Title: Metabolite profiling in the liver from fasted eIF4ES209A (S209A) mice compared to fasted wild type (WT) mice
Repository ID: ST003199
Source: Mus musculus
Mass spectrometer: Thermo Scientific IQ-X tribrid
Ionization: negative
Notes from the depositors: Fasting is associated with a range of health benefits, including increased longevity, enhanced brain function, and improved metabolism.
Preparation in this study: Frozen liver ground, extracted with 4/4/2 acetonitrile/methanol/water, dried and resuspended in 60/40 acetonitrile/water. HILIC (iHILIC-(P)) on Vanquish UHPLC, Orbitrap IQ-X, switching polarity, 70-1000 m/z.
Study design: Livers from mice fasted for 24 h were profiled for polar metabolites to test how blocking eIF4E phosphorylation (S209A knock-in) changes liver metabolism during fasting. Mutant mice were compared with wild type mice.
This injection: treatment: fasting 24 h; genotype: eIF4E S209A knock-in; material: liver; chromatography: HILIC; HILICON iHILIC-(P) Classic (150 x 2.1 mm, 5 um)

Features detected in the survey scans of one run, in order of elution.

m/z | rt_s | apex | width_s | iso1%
125.900 | 950 | 8.7e3 | 58 | -
98.967 | 953 | 2.7e4 | 250 | -
140.965 | 955 | 1.0e4 | 208 | -
117.056 | 955 | 9.5e3 | 246 | -
118.927 | 956 | 9.1e3 | 240 | -
121.041 | 958 | 1.2e5 | 20 | -
134.895 | 958 | 3.6e4 | 235 | -
90.010 | 958 | 1.3e4 | 226 | -
107.025 | 960 | 1.8e4 | 182 | -
157.050 | 960 | 1.7e4 | 248 | -
83.025 | 961 | 5.8e4 | 97 | -
94.993 | 961 | 4.9e4 | 120 | -
136.051 | 961 | 2.0e4 | 46 | -
97.029 | 963 | 1.6e4 | 251 | -
94.030 | 964 | 2.9e4 | 251 | -
124.040 | 966 | 4.1e4 | 155 | -
99.009 | 966 | 1.7e4 | 19 | -
166.022 | 966 | 1.3e4 | 240 | -
96.009 | 967 | 6.7e4 | 24 | -
91.030 | 967 | 4.1e4 | 38 | -
135.045 | 967 | 1.6e4 | 251 | -
119.025 | 967 | 1.1e4 | 229 | -
95.025 | 969 | 4.1e4 | 142 | -
82.030 | 969 | 4.1e4 | 251 | -
126.056 | 969 | 1.4e4 | 253 | -
123.020 | 969 | 1.3e4 | 175 | -
164.046 | 969 | 9.4e3 | 193 | -
266.089 | 971 | 9.2e3 | 248 | -
110.036 | 972 | 1.8e4 | 246 | -
180.958 | 972 | 1.0e4 | 200 | -
136.040 | 972 | 9.1e3 | 246 | -
118.041 | 974 | 1.4e4 | 248 | -
171.066 | 974 | 1.0e4 | 250 | -
246.930 | 974 | 7.9e3 | 169 | -
96.009 | 977 | 6.4e4 | 6 | -
185.082 | 977 | 8.8e3 | 240 | -
165.019 | 978 | 1.3e5 | 243 | -
166.054 | 978 | 1.1e5 | 43 | -
115.040 | 978 | 3.4e4 | 172 | -
138.031 | 978 | 1.2e4 | 175 | -
140.072 | 978 | 1.2e4 | 238 | -
111.045 | 978 | 8.5e3 | 208 | -
227.201 | 978 | 8.2e3 | 250 | -
74.025 | 980 | 9.9e4 | 57 | -
111.020 | 980 | 8.0e4 | 104 | -
109.041 | 980 | 6.4e4 | 248 | -
95.025 | 980 | 3.8e4 | 8 | 7
115.051 | 980 | 1.1e4 | 248 | -
145.051 | 980 | 1.0e4 | 250 | -
222.915 | 980 | 8.7e3 | 159 | -
134.036 | 982 | 1.7e4 | 210 | -
96.009 | 985 | 7.3e4 | 30 | -
90.971 | 985 | 4.3e4 | 243 | -
74.994 | 985 | 2.3e4 | 155 | -
126.031 | 985 | 1.3e4 | 248 | -
121.041 | 986 | 1.2e5 | 8 | -
124.040 | 986 | 3.8e4 | 22 | -
99.009 | 986 | 1.6e4 | 16 | -
99.045 | 986 | 1.2e4 | 251 | -
127.015 | 989 | 1.9e4 | 246 | -
119.017 | 989 | 7.8e3 | 253 | -
103.040 | 991 | 6.8e4 | 19 | -
141.030 | 991 | 1.3e4 | 194 | -
80.965 | 993 | 1.1e5 | 8 | -
138.020 | 993 | 7.7e3 | 251 | -
99.009 | 994 | 1.6e4 | 13 | -
85.029 | 997 | 3.7e4 | 253 | -
112.985 | 999 | 4.1e4 | 51 | -
165.055 | 1002 | 7.9e3 | 250 | -
95.025 | 1004 | 4.7e4 | 78 | -
152.046 | 1004 | 1.3e4 | 211 | -
99.020 | 1005 | 3.3e4 | 203 | -
115.040 | 1007 | 3.3e4 | 8 | -
108.045 | 1007 | 1.1e4 | 250 | -
103.015 | 1007 | 7.8e3 | 248 | -
102.038 | 1007 | 7.6e3 | 160 | -
129.030 | 1008 | 9.8e3 | 161 | -
151.051 | 1008 | 9.5e3 | 246 | -
285.134 | 1008 | 8.4e3 | 242 | -
128.072 | 1008 | 8.0e3 | 223 | -
117.019 | 1010 | 4.7e4 | 248 | 6
87.009 | 1010 | 4.5e4 | 172 | -
124.040 | 1010 | 3.9e4 | 17 | -
111.009 | 1010 | 1.8e4 | 246 | -
123.056 | 1010 | 1.5e4 | 251 | -
143.108 | 1010 | 1.3e4 | 251 | -
137.024 | 1010 | 8.9e3 | 251 | -
113.061 | 1010 | 7.6e3 | 250 | -
111.020 | 1012 | 8.6e4 | 46 | -
96.009 | 1012 | 7.6e4 | 22 | 5
103.040 | 1012 | 6.7e4 | 44 | -
86.025 | 1012 | 5.2e4 | 154 | -
125.036 | 1012 | 5.1e4 | 248 | -
115.040 | 1012 | 3.6e4 | 70 | -
122.025 | 1012 | 3.0e4 | 251 | -
112.040 | 1012 | 2.4e4 | 250 | -
137.035 | 1012 | 2.3e4 | 246 | -
101.061 | 1012 | 2.1e4 | 250 | -
73.029 | 1012 | 2.1e4 | 251 | -
115.004 | 1012 | 1.6e4 | 123 | -
108.020 | 1012 | 1.6e4 | 191 | -
153.030 | 1012 | 1.1e4 | 238 | -
144.030 | 1012 | 1.0e4 | 243 | -
170.082 | 1012 | 8.5e3 | 246 | -
150.031 | 1012 | 8.1e3 | 175 | -
80.965 | 1013 | 1.3e5 | 87 | -
74.025 | 1013 | 9.0e4 | 8 | -
76.988 | 1013 | 8.6e4 | 9 | -
83.025 | 1013 | 6.3e4 | 103 | -
75.009 | 1013 | 4.9e4 | 85 | -
114.020 | 1013 | 3.7e4 | 188 | -
91.030 | 1013 | 3.6e4 | 28 | -
100.040 | 1013 | 3.3e4 | 251 | -
115.076 | 1013 | 2.9e4 | 216 | -
139.051 | 1013 | 1.2e4 | 248 | -
155.046 | 1013 | 1.1e4 | 245 | -
140.046 | 1013 | 1.1e4 | 197 | -
124.051 | 1013 | 1.0e4 | 248 | -
156.066 | 1013 | 1.0e4 | 248 | -
121.029 | 1015 | 8.8e4 | 248 | -
129.056 | 1015 | 2.6e4 | 250 | -
78.959 | 1015 | 2.5e4 | 57 | -
113.036 | 1018 | 4.2e4 | 221 | -
122.036 | 1018 | 2.2e4 | 202 | -
102.020 | 1018 | 2.2e4 | 248 | -
136.051 | 1018 | 1.7e4 | 17 | -
129.019 | 1018 | 1.5e4 | 250 | -
110.025 | 1019 | 3.3e4 | 250 | -
99.009 | 1019 | 1.7e4 | 16 | -
127.076 | 1019 | 8.4e3 | 204 | -
99.028 | 1021 | 1.3e4 | 182 | -
101.036 | 1021 | 8.2e3 | 208 | -
97.041 | 1023 | 2.7e4 | 246 | -
157.087 | 1024 | 1.6e4 | 246 | -
112.004 | 1024 | 1.4e4 | 141 | -
122.033 | 1024 | 7.5e3 | 248 | -
140.035 | 1026 | 1.0e4 | 250 | -
253.217 | 1027 | 9.9e3 | 250 | -
75.009 | 1029 | 4.6e4 | 46 | -
100.004 | 1029 | 2.6e4 | 130 | -
124.040 | 1031 | 3.9e4 | 6 | -
88.004 | 1031 | 1.6e4 | 251 | -
126.020 | 1032 | 1.1e4 | 216 | -
166.054 | 1035 | 8.9e4 | 17 | -
87.020 | 1035 | 9.6e3 | 205 | -
96.009 | 1037 | 6.5e4 | 13 | -
138.031 | 1037 | 1.1e4 | 46 | -
139.015 | 1037 | 7.8e3 | 180 | -
116.035 | 1038 | 2.6e4 | 45 | -
124.040 | 1040 | 3.5e4 | 11 | -
129.092 | 1042 | 1.3e4 | 248 | -
99.009 | 1043 | 1.6e4 | 27 | -
93.019 | 1045 | 1.3e4 | 48 | -
96.009 | 1046 | 6.2e4 | 11 | -
103.040 | 1046 | 5.6e4 | 16 | -
124.040 | 1048 | 3.5e4 | 22 | -
112.986 | 1048 | 3.4e4 | 24 | -
74.025 | 1051 | 8.6e4 | 8 | -
115.076 | 1051 | 2.6e4 | 21 | -
215.056 | 1053 | 8.4e3 | 242 | -
91.025 | 1053 | 8.1e3 | 38 | -
141.019 | 1056 | 9.4e3 | 248 | -
111.020 | 1058 | 7.5e4 | 30 | -
96.009 | 1058 | 6.7e4 | 13 | -
72.009 | 1058 | 1.1e4 | 177 | -
91.030 | 1059 | 2.7e4 | 25 | -
103.004 | 1059 | 1.2e4 | 248 | -
269.212 | 1061 | 9.8e3 | 248 | -
94.980 | 1064 | 8.1e4 | 24 | -
103.040 | 1064 | 5.4e4 | 10 | -
102.056 | 1064 | 4.6e4 | 21 | -
95.025 | 1064 | 3.8e4 | 13 | -
121.041 | 1066 | 8.8e4 | 8 | -
112.986 | 1070 | 2.9e4 | 8 | -
147.030 | 1072 | 1.7e4 | 246 | -
86.025 | 1077 | 4.9e4 | 18 | -
72.993 | 1077 | 2.3e4 | 114 | -
73.017 | 1078 | 3.7e4 | 79 | -
95.025 | 1078 | 3.6e4 | 6 | -
114.020 | 1078 | 3.4e4 | 19 | -
85.004 | 1078 | 3.3e4 | 146 | -
115.076 | 1078 | 2.7e4 | 13 | -
91.024 | 1078 | 1.2e4 | 5 | -
